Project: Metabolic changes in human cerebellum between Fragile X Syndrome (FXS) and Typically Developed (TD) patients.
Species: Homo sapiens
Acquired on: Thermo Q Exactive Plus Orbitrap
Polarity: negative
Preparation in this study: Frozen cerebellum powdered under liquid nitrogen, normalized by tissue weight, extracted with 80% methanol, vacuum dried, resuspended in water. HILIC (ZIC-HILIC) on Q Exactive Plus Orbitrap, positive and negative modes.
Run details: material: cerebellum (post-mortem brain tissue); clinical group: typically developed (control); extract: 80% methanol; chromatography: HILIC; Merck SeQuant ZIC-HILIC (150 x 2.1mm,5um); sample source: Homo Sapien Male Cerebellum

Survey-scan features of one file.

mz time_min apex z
140.071 6.85 5.6e4 -
354.117 6.85 3.7e4 -
319.024 6.85 3.7e4 -
400.100 6.85 3.2e4 -
82.953 6.85 2.9e4 -
168.102 6.85 2.9e4 -
234.008 6.85 2.7e4 -
130.086 6.87 1.8e5 1
391.155 6.87 1.6e5 1
115.039 6.87 1.3e5 -
218.022 6.87 1.1e5 -
204.087 6.87 1.1e5 -
405.105 6.87 6.3e4 -
158.892 6.87 5.9e4 -
401.157 6.87 5.6e4 1
168.077 6.87 3.9e4 -
345.040 6.87 3.3e4 -
147.028 6.87 3.0e4 -
107.049 6.87 2.9e4 -
319.985 6.88 6.6e4 1
479.051 6.88 3.2e4 1
265.044 6.89 1.6e5 1
195.905 6.89 1.4e5 -
399.097 6.89 1.4e5 -
332.135 6.89 1.2e5 1
274.998 6.89 1.1e5 -
253.997 6.89 9.0e4 -
297.987 6.89 7.7e4 -
251.986 6.89 7.3e4 1
163.039 6.89 7.0e4 -
249.981 6.89 6.8e4 -
276.983 6.89 6.8e4 -
297.977 6.89 6.0e4 -
311.116 6.89 5.7e4 1
233.983 6.89 5.2e4 -
421.079 6.89 5.0e4 1
359.056 6.89 4.4e4 1
173.042 6.89 4.3e4 -
237.002 6.89 3.9e4 -
248.992 6.89 3.8e4 -
